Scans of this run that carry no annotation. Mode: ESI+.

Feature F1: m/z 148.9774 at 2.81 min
[91.058]=100;
[93.071]=47;
[75.027]=39;
[121.029]=38;
[64.954]=32

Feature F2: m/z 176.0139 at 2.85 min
[125.003]=100;
[97.008]=31;
[106.992]=29;
[176.014]=20;
[158.003]=19;
[78.998]=8;
[146.962]=7;
[128.951]=6;
[55.935]=5;
[135.945]=3;
[153.956]=3;
[102.055]=3;
[148.019]=3

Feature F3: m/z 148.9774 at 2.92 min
[121.029]=100;
[91.059]=79;
[103.055]=74;
[93.038]=72;
[85.066]=71;
[131.086]=54;
[75.027]=43;
[72.959]=38

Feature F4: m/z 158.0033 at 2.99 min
[125.003]=100;
[97.008]=38;
[106.992]=23;
[78.998]=10;
[55.935]=5;
[146.962]=4;
[128.951]=3;
[153.956]=2

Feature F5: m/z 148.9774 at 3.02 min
[134.048]=100;
[91.058]=97;
[121.028]=69;
[89.918]=47;
[107.906]=44

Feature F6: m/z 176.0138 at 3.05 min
[125.003]=100;
[97.008]=32;
[106.992]=27;
[176.013]=20;
[158.003]=19;
[78.998]=7;
[146.961]=7;
[128.951]=5;
[55.935]=5;
[148.018]=3;
[153.956]=3;
[135.946]=2;
[102.055]=2;
[125.962]=2

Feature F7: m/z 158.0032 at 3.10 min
[125.003]=100;
[97.008]=40;
[106.992]=23;
[78.998]=9;
[55.935]=5;
[146.962]=4;
[128.951]=3;
[153.956]=3

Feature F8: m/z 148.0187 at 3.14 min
[97.008]=100;
[120.045]=65;
[84.045]=59;
[120.055]=55;
[92.124]=46;
[69.102]=45;
[50.039]=44

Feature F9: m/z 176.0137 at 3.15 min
[125.003]=100;
[97.008]=28;
[106.992]=25;
[158.003]=18;
[176.013]=18;
[128.951]=7;
[78.998]=7;
[146.962]=7;
[55.935]=4;
[153.956]=3;
[148.019]=3;
[135.946]=2

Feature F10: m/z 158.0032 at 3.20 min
[125.003]=100;
[97.008]=41;
[106.992]=24;
[78.998]=10;
[55.935]=5;
[146.961]=3

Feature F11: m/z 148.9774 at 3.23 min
[91.058]=100;
[139.029]=72;
[93.037]=47;
[73.047]=45;
[121.029]=43;
[93.070]=37

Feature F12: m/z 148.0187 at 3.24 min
[97.008]=100;
[130.029]=66;
[69.102]=53;
[120.045]=48;
[142.989]=47

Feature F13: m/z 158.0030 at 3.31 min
[125.003]=100;
[97.008]=39;
[106.992]=23;
[78.998]=9;
[55.935]=4;
[146.961]=3

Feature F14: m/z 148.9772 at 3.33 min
[91.058]=100;
[93.037]=59;
[93.070]=53;
[121.029]=53;
[139.030]=45;
[54.065]=43

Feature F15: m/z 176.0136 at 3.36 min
[125.003]=100;
[97.008]=31;
[106.992]=26;
[158.003]=21;
[176.013]=18;
[146.961]=8;
[78.998]=7;
[128.951]=7;
[55.935]=5;
[135.945]=3;
[153.956]=3;
[148.018]=3;
[90.948]=2

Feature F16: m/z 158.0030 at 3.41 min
[125.003]=100;
[97.008]=42;
[106.992]=23;
[78.998]=9;
[55.935]=6;
[146.961]=4;
[128.951]=2;
[153.956]=2

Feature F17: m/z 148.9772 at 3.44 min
[91.058]=100;
[93.037]=88;
[73.047]=81;
[139.029]=71;
[75.027]=66

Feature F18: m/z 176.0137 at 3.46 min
[125.003]=100;
[97.008]=29;
[106.992]=23;
[158.003]=18;
[176.014]=17;
[78.998]=8;
[146.961]=8;
[128.951]=6;
[55.935]=6;
[153.956]=4;
[135.946]=4;
[148.019]=3;
[125.961]=3

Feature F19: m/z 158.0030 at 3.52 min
[125.003]=100;
[97.008]=39;
[106.992]=23;
[78.998]=8;
[55.935]=5;
[146.961]=4;
[128.951]=3;
[153.956]=2

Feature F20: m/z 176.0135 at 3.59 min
[125.003]=100;
[97.008]=31;
[106.992]=28;
[176.013]=22;
[158.003]=19;
[146.961]=10;
[78.998]=7;
[55.935]=6;
[128.951]=5;
[153.956]=4;
[135.945]=3;
[148.018]=3;
[116.071]=2;
[88.969]=2

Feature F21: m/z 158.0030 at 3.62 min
[125.003]=100;
[97.008]=42;
[106.992]=23;
[78.998]=10;
[55.935]=4;
[146.961]=4;
[128.951]=3;
[153.956]=2

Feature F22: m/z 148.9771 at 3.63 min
[91.058]=100;
[73.047]=58;
[121.029]=55;
[139.029]=51;
[93.038]=50;
[75.027]=46;
[103.054]=40;
[65.899]=35

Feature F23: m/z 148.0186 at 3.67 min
[148.019]=100;
[97.008]=81;
[84.045]=76;
[120.056]=51

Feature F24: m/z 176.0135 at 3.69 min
[125.003]=100;
[97.008]=29;
[106.992]=29;
[176.013]=20;
[158.003]=19;
[146.961]=8;
[78.998]=8;
[128.951]=7;
[55.935]=5;
[153.956]=3;
[148.018]=3;
[135.946]=3

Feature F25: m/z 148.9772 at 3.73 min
[73.047]=100;
[121.066]=67;
[121.029]=65

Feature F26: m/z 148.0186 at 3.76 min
[97.008]=100;
[120.056]=84;
[130.029]=81;
[69.101]=71;
[111.050]=48

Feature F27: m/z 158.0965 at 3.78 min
[125.003]=100;
[97.008]=42;
[106.992]=24;
[158.096]=22;
[55.935]=11;
[78.998]=10;
[146.961]=7;
[128.951]=5;
[153.956]=4;
[72.938]=3;
[135.945]=3;
[125.961]=3

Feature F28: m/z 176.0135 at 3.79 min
[125.003]=100;
[97.008]=30;
[106.992]=27;
[158.003]=18;
[176.013]=17;
[78.998]=9;
[146.961]=7;
[128.951]=6;
[55.935]=5;
[153.956]=5;
[135.945]=3;
[125.961]=2;
[88.969]=2

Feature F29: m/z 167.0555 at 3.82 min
[121.084]=100;
[84.960]=15;
[120.081]=13;
[167.056]=13;
[104.058]=4;
[132.053]=4;
[102.971]=3;
[149.045]=2

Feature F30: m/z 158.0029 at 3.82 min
[125.003]=100;
[97.008]=41;
[106.992]=22;
[78.998]=8;
[55.935]=5;
[146.962]=3;
[128.951]=3;
[153.956]=2

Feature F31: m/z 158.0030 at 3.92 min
[125.003]=100;
[97.008]=39;
[106.992]=24;
[78.998]=9;
[55.935]=6;
[146.961]=4;
[128.951]=3;
[153.956]=2

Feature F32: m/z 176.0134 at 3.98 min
[125.003]=100;
[97.008]=32;
[106.992]=28;
[176.013]=18;
[158.003]=17;
[146.961]=8;
[55.935]=8;
[128.951]=7;
[78.998]=6;
[153.956]=4;
[135.946]=4;
[125.961]=3;
[88.969]=3;
[90.948]=2

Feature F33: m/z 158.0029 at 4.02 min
[125.003]=100;
[97.008]=40;
[106.992]=23;
[78.998]=8;
[55.935]=6;
[146.961]=4;
[128.951]=3

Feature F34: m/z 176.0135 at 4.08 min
[125.003]=100;
[97.008]=28;
[106.992]=27;
[176.013]=22;
[158.003]=21;
[146.961]=9;
[128.951]=7;
[78.998]=7;
[55.935]=7;
[153.956]=5;
[135.945]=4;
[148.018]=3;
[125.961]=3;
[72.938]=3

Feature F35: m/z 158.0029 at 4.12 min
[125.003]=100;
[97.008]=41;
[106.992]=24;
[78.998]=10;
[55.935]=5;
[146.961]=3;
[128.951]=3;
[153.956]=2

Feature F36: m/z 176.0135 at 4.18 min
[125.003]=100;
[97.008]=31;
[106.992]=27;
[158.003]=19;
[176.013]=19;
[78.998]=8;
[146.961]=6;
[128.951]=5;
[55.935]=4;
[153.956]=3;
[148.018]=3

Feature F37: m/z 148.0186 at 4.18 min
[97.008]=100;
[148.019]=88;
[120.081]=61;
[120.056]=44;
[84.081]=40;
[92.050]=34;
[110.954]=33;
[54.049]=26

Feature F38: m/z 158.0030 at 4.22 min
[125.003]=100;
[97.008]=41;
[106.992]=26;
[78.998]=10;
[55.935]=4;
[146.961]=3;
[128.951]=3

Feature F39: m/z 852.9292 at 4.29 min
[835.902]=100;
[602.911]=14;
[400.999]=12;
[554.888]=7;
[405.941]=4;
[474.999]=4;
[88.076]=4;
[70.066]=4;
[170.024]=3;
[497.834]=3;
[328.918]=3;
[515.843]=3;
[457.803]=3;
[449.021]=3;
[584.902]=3;
[431.008]=2;
[313.931]=2;
[285.936]=2;
[620.922]=2

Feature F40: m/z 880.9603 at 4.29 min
[835.902]=100;
[880.963]=23;
[602.912]=21;
[400.999]=17;
[554.892]=9;
[88.076]=7;
[474.999]=7;
[449.021]=5;
[497.833]=5;
[70.066]=5;
[457.801]=4;
[405.941]=4;
[584.900]=4;
[170.023]=4;
[431.009]=4;
[328.917]=4;
[515.843]=4;
[837.908]=4;
[357.920]=4;
[628.790]=3;
[218.044]=3;
[205.037]=3;
[188.034]=3;
[426.981]=3;
[321.107]=3;
[361.955]=3;
[297.936]=2;
[343.939]=2

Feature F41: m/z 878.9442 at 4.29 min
[835.902]=100;
[602.912]=15;
[401.000]=12;
[88.076]=6;
[70.066]=5;
[554.892]=5;
[475.000]=4;
[405.941]=3;
[170.023]=3;
[328.917]=3;
[431.010]=3;
[426.978]=3;
[620.919]=3;
[515.841]=3;
[497.831]=3;
[584.904]=2;
[357.920]=2;
[55.019]=2

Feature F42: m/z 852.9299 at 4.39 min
[835.902]=100;
[602.911]=16;
[400.999]=13;
[554.893]=6;
[474.999]=5;
[497.829]=4;
[70.066]=4;
[405.942]=4;
[88.076]=4;
[515.846]=3;
[584.901]=3;
[170.023]=3;
[431.011]=3;
[328.918]=3;
[357.920]=2;
[449.021]=2;
[457.801]=2;
[188.034]=2;
[218.046]=2;
[413.812]=2;
[313.931]=2

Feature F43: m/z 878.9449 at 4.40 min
[835.901]=100;
[602.912]=19;
[400.999]=10;
[70.066]=6;
[554.891]=6;
[475.000]=6;
[457.801]=5;
[405.940]=5;
[878.943]=5;
[88.076]=5;
[515.842]=4;
[328.918]=4;
[497.833]=4;
[449.017]=3;
[431.010]=3;
[584.901]=3;
[357.918]=3;
[317.962]=3;
[361.953]=2;
[313.930]=2;
[620.913]=2;
[837.905]=2;
[273.088]=2;
[628.791]=2;
[218.044]=2

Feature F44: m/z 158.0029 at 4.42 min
[125.003]=100;
[97.008]=41;
[106.992]=24;
[78.998]=11;
[98.060]=6;
[55.935]=4;
[140.070]=3;
[148.018]=3;
[70.066]=2;
[112.076]=2

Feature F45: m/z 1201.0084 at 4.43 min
[114.001]=100;
[835.902]=58;
[366.112]=25;
[134.060]=17;
[349.084]=14;
[70.066]=14;
[1201.003]=13;
[602.910]=13;
[160.043]=12;
[86.007]=10;
[400.997]=8;
[114.038]=8;
[180.048]=7;
[165.066]=7;
[475.000]=5;
[137.005]=5;
[211.071]=5;
[208.042]=5;
[88.076]=4;
[554.893]=4;
[162.055]=4;
[836.061]=4;
[178.033]=4;
[190.050]=3;
[431.010]=3;
[620.920]=3;
[107.049]=3;
[170.024]=3

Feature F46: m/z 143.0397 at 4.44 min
[120.024]=100;
[97.008]=21;
[97.065]=6;
[60.987]=5;
[78.998]=5;
[69.034]=4;
[125.023]=4;
[55.055]=3;
[69.070]=2;
[97.101]=2;
[86.061]=2;
[125.124]=2

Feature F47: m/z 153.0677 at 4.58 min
[111.064]=100;
[110.060]=35;
[135.064]=3;
[112.048]=3;
[93.053]=2;
[94.037]=2

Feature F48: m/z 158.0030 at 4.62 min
[125.003]=100;
[97.008]=44;
[106.992]=24;
[78.998]=10;
[148.018]=4;
[112.076]=3;
[55.935]=3

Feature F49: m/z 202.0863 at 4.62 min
[184.076]=100;
[202.086]=76;
[156.081]=39

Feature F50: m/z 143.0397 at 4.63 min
[120.024]=100;
[97.008]=22;
[126.091]=13;
[78.998]=5;
[98.060]=5;
[97.065]=5;
[69.034]=4;
[102.013]=4;
[60.987]=4;
[74.982]=3;
[138.034]=3

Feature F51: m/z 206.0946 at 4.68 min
[189.074]=100;
[147.063]=52;
[146.060]=14;
[119.069]=11;
[145.084]=11;
[160.095]=7;
[118.066]=6;
[171.063]=5;
[133.084]=5;
[188.071]=3;
[144.078]=2;
[143.069]=2

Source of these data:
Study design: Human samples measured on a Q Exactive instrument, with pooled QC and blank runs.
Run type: pooled QC
Method: Q Exactive
Title: data grenoble-08-06-2020-blabla
MassIVE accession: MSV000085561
